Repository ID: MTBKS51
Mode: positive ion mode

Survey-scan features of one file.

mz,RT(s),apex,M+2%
698.609,954,1.0e2,-
627.549,954,8.9e1,-
554.429,954,8.2e1,-
354.289,954,6.1e1,-
381.318,954,3.6e1,-
395.343,954,3.5e1,-
445.324,954,1.3e2,-
408.356,954,8.7e1,-
379.301,954,8.6e1,-
499.393,954,8.5e1,-
149.026,954,5.3e1,-
282.279,954,5.1e1,-
488.408,955,1.1e2,-
557.459,955,1.0e2,-
500.407,955,8.5e1,-
515.425,955,8.2e1,-
661.627,955,7.4e1,-
428.410,955,6.7e1,-
457.346,955,6.2e1,-
407.336,955,5.7e1,-
503.424,955,1.2e2,-
437.367,955,1.2e2,-
513.513,955,1.0e2,-
663.635,955,7.8e1,-
611.604,955,6.7e1,-
397.336,955,6.4e1,-
217.109,955,4.5e1,-
384.346,955,4.3e1,-
610.176,955,3.7e1,-
542.446,956,1.5e2,-
499.492,956,1.2e2,-
631.584,956,1.1e2,-
585.503,956,1.0e2,-
568.454,956,8.5e1,-
641.581,956,8.1e1,-
659.612,956,8.0e1,-
433.343,956,7.6e1,-
703.662,956,4.8e1,-
341.276,956,4.1e1,-
286.905,956,3.3e1,-
462.398,956,1.3e2,-
485.383,956,1.1e2,-
141.991,956,5.4e1,-
716.689,956,4.7e1,-
413.376,956,4.7e1,-
751.509,956,4.6e1,-
689.664,956,4.4e1,-
607.587,957,1.5e2,-
609.588,957,1.3e2,-
664.655,957,1.2e2,-
668.593,957,8.6e1,-
690.672,957,8.0e1,-
486.497,957,7.1e1,-
611.521,957,6.5e1,-
353.291,957,6.5e1,-
740.659,957,4.6e1,-
678.666,957,1.0e2,-
461.375,957,9.0e1,-
677.651,957,6.9e1,-
790.580,957,5.6e1,-
577.381,957,4.9e1,-
414.396,957,3.6e1,-
686.180,957,3.2e1,-
545.475,958,1.4e2,-
637.627,958,1.0e2,-
469.435,958,9.6e1,-
686.646,958,8.8e1,-
514.526,958,8.0e1,-
696.627,958,7.3e1,-
625.631,958,7.0e1,-
920.701,958,4.9e1,-
432.346,958,3.9e1,-
656.569,958,1.5e2,-
529.427,958,1.4e2,-
422.363,958,9.4e1,-
583.590,958,8.8e1,-
443.331,958,8.0e1,-
610.518,958,7.8e1,-
611.617,958,7.4e1,-
489.333,958,6.7e1,-
625.521,958,6.5e1,-
675.633,958,6.4e1,-
706.697,958,6.2e1,-
217.106,958,5.5e1,-
678.236,958,4.8e1,-
525.397,958,4.8e1,-
273.171,958,4.6e1,-
679.679,958,4.3e1,-
395.216,958,4.3e1,-
613.534,959,1.2e2,-
447.364,959,1.2e2,-
423.349,959,1.0e2,-
366.314,959,1.0e2,-
473.366,959,9.9e1,-
623.618,959,9.5e1,-
655.580,959,7.4e1,-
665.658,959,6.6e1,-
472.485,959,5.6e1,-
410.353,959,1.4e2,-
670.582,959,1.3e2,-
489.402,959,1.1e2,-
513.408,959,9.3e1,-
688.655,959,9.2e1,-
471.357,959,5.5e1,-
511.393,959,5.1e1,-
385.287,959,4.3e1,-
678.251,959,4.0e1,-
571.470,960,1.5e2,-
662.639,960,1.5e2,-
660.625,960,1.4e2,-
674.640,960,1.2e2,-
498.389,960,1.2e2,-
483.460,960,1.1e2,-
543.453,960,1.0e2,-
421.347,960,8.5e1,-
486.390,960,8.2e1,-
368.312,960,5.9e1,-
587.518,960,1.5e2,-
493.444,960,1.4e2,-
633.592,960,1.2e2,-
435.362,960,1.1e2,-
527.534,960,9.6e1,-
686.523,960,7.7e1,-
514.516,960,7.5e1,-
434.369,960,6.4e1,-
313.239,960,4.6e1,-
681.677,960,3.8e1,-
528.539,961,8.8e1,-
415.299,961,7.1e1,-
291.251,961,6.2e1,-
432.353,961,4.4e1,-
418.338,961,4.0e1,-
375.269,961,3.8e1,-
472.375,961,5.6e1,-
424.366,962,1.5e2,-
467.424,962,1.3e2,-
451.387,962,1.3e2,-
557.459,962,1.2e2,-
700.549,962,6.7e1,-
760.565,962,6.3e1,-
706.686,962,6.1e1,-
393.314,962,5.7e1,-
444.350,962,4.8e1,-
617.439,962,4.7e1,-
378.308,962,4.2e1,-
142.990,962,3.8e1,-
458.463,962,3.7e1,-
470.464,962,1.4e2,-
426.398,962,1.4e2,-
598.521,962,1.4e2,-
491.427,962,1.2e2,-
515.416,962,9.6e1,-
427.387,962,7.8e1,-
702.679,962,7.0e1,-
651.639,962,7.0e1,-
412.381,962,6.8e1,-
657.595,962,6.6e1,-
659.502,962,6.5e1,-
352.304,962,5.5e1,-
751.501,962,4.2e1,-
609.597,963,1.3e2,-
465.411,963,1.1e2,-
449.375,963,1.1e2,-
704.678,963,7.8e1,-
541.428,963,6.7e1,-
407.331,963,5.4e1,-
497.376,963,4.6e1,-
381.324,963,3.8e1,-
403.301,963,3.6e1,-
638.639,964,1.4e2,-
573.505,964,1.1e2,-
647.617,964,9.4e1,-
501.406,964,8.9e1,-
652.656,964,8.3e1,-
692.679,964,7.2e1,-
442.423,964,7.0e1,-
486.489,964,6.4e1,-
747.541,964,5.7e1,-
149.025,964,5.6e1,-
429.315,964,5.4e1,-
612.633,964,4.8e1,-
741.430,964,3.8e1,-
555.556,964,1.5e2,-
426.390,964,1.4e2,-
481.438,964,1.3e2,-
425.371,964,1.1e2,-
454.363,964,1.0e2,-
541.435,964,8.0e1,-
485.481,964,7.7e1,-
434.363,964,7.7e1,-
659.614,964,7.2e1,-
353.286,964,6.3e1,-
420.351,964,5.7e1,-
282.284,964,4.6e1,-
382.334,964,3.9e1,-
519.463,965,1.3e2,-
698.618,965,1.1e2,-
599.514,965,1.1e2,-
613.516,965,1.0e2,-
712.623,965,9.8e1,-
623.613,965,9.8e1,-
556.567,965,9.7e1,-
686.511,965,9.6e1,-
688.669,965,9.2e1,-
542.554,965,9.0e1,-
443.334,965,8.3e1,-
422.369,965,8.1e1,-
540.428,965,7.5e1,-
575.403,965,6.5e1,-
354.286,965,6.5e1,-
352.299,965,5.9e1,-
322.293,965,3.2e1,-
619.584,965,1.5e2,-
664.642,965,1.3e2,-
505.444,965,1.3e2,-
487.375,965,1.2e2,-
541.545,965,1.2e2,-
573.513,965,1.1e2,-
473.364,965,9.3e1,-
397.334,965,7.0e1,-
673.620,965,6.9e1,-
141.985,965,6.5e1,-
457.348,965,5.9e1,-
517.438,966,1.3e2,-
645.598,966,9.0e1,-
411.358,966,8.7e1,-
637.633,966,7.2e1,-
727.619,966,5.3e1,-
447.356,966,1.2e2,-
654.588,966,1.2e2,-
640.564,966,1.2e2,-
682.613,966,8.3e1,-
584.600,966,6.5e1,-
716.686,966,5.4e1,-
284.914,966,5.3e1,-
145.961,966,3.7e1,-
601.521,967,1.4e2,-
676.655,967,1.1e2,-
435.362,967,1.1e2,-
489.407,967,1.1e2,-
649.619,967,1.1e2,-
668.600,967,9.9e1,-
391.284,967,9.5e1,-
684.618,967,9.0e1,-
689.664,967,6.5e1,-
683.581,967,6.4e1,-
714.672,967,5.0e1,-
630.453,967,4.1e1,-
464.417,967,1.4e2,-
573.394,967,1.3e2,-
469.438,967,8.9e1,-
690.666,967,8.1e1,-
610.510,967,7.8e1,-
393.317,967,6.3e1,-
680.693,967,5.4e1,-
663.444,967,5.2e1,-
444.341,967,4.6e1,-
384.352,967,3.9e1,-
766.664,967,3.5e1,-
672.624,968,1.1e2,-
460.370,968,8.4e1,-
365.284,968,7.7e1,-
696.614,968,6.4e1,-
486.493,968,6.2e1,-
313.236,968,5.3e1,-
341.281,968,4.4e1,-
587.514,968,1.3e2,-
643.562,968,1.2e2,-
670.595,968,1.2e2,-
391.289,968,1.1e2,-
498.386,968,1.1e2,-
514.430,968,9.9e1,-
474.391,968,8.1e1,-
471.357,968,6.4e1,-
555.447,968,6.1e1,-
141.961,968,4.9e1,-
467.338,968,4.7e1,-
727.646,968,4.2e1,-
387.267,968,3.6e1,-
667.685,968,3.3e1,-
536.164,968,3.3e1,-
584.489,969,1.3e2,-
479.425,969,1.3e2,-
654.583,969,1.2e2,-
423.349,969,1.2e2,-
470.456,969,1.1e2,-
585.499,969,1.1e2,-
501.399,969,8.5e1,-
415.298,969,6.8e1,-
598.615,969,5.2e1,-
395.340,969,4.6e1,-
487.383,969,1.1e2,-
647.602,969,1.1e2,-
448.380,969,1.0e2,-
613.525,969,1.0e2,-
574.411,969,9.9e1,-
627.542,969,9.6e1,-
354.293,969,6.6e1,-
716.558,969,4.7e1,-
573.405,970,1.2e2,-
487.370,970,1.2e2,-
557.459,970,1.1e2,-
461.368,970,9.3e1,-
182.969,970,8.0e1,-
407.333,970,6.2e1,-
429.315,970,5.9e1,-
243.886,970,5.6e1,-
458.363,970,5.2e1,-
610.175,970,4.6e1,-
601.444,970,4.5e1,-
543.561,970,3.8e1,-
556.448,970,1.5e2,-
746.559,970,7.4e1,-
681.628,970,6.7e1,-
500.404,970,6.2e1,-
697.593,970,5.8e1,-
717.553,970,5.5e1,-
419.328,970,5.4e1,-
733.564,970,3.3e1,-
571.471,971,1.4e2,-
459.350,971,1.1e2,-
601.537,971,1.1e2,-
427.380,971,7.7e1,-
409.350,971,6.5e1,-
428.411,971,5.2e1,-
706.702,971,5.1e1,-
432.353,971,3.9e1,-
383.329,971,3.5e1,-
676.645,971,1.1e2,-
572.425,971,1.0e2,-
465.330,971,1.0e2,-
377.292,971,8.4e1,-
680.684,971,7.4e1,-
663.470,971,6.0e1,-
716.536,971,5.8e1,-
338.341,971,5.4e1,-
381.315,971,4.9e1,-
378.304,971,4.8e1,-
744.571,971,4.4e1,-
339.274,971,3.3e1,-
703.527,972,8.4e1,-
700.650,972,7.2e1,-
319.295,972,6.0e1,-
385.279,972,4.7e1,-
791.560,972,4.3e1,-
921.694,972,3.8e1,-
598.514,972,1.5e2,-
621.596,972,1.3e2,-
672.623,972,1.2e2,-
641.547,972,1.0e2,-
513.512,972,9.8e1,-
461.376,972,9.4e1,-
643.568,972,8.9e1,-
499.393,972,8.4e1,-
143.962,972,6.8e1,-
710.625,972,6.3e1,-
412.377,972,5.9e1,-
732.715,972,4.7e1,-
584.499,973,1.5e2,-
541.538,973,1.2e2,-
470.460,973,1.1e2,-
468.373,973,8.2e1,-
704.681,973,7.8e1,-
726.633,973,7.6e1,-
702.666,973,7.1e1,-
652.558,973,6.9e1,-
611.514,973,6.6e1,-
533.357,973,6.5e1,-
469.362,973,6.4e1,-
420.355,973,6.1e1,-
485.488,973,5.2e1,-
495.460,973,1.4e2,-
512.404,973,1.3e2,-
684.602,973,1.1e2,-
556.573,973,7.7e1,-
666.665,973,7.2e1,-
661.634,973,7.0e1,-
393.311,973,7.0e1,-
186.982,973,6.4e1,-
291.252,973,5.9e1,-
407.337,973,5.4e1,-
313.229,973,5.0e1,-
747.568,973,4.9e1,-
417.307,973,3.8e1,-
497.470,974,1.2e2,-
559.488,974,1.2e2,-
645.581,974,1.2e2,-
623.621,974,1.0e2,-
443.330,974,8.8e1,-
541.424,974,7.1e1,-
499.504,974,6.5e1,-
617.470,974,6.3e1,-
920.711,974,5.0e1,-
719.683,974,3.6e1,-
467.421,974,1.2e2,-
654.575,974,9.7e1,-
652.659,974,8.6e1,-
542.553,974,8.0e1,-
434.367,974,7.3e1,-
433.342,974,7.0e1,-
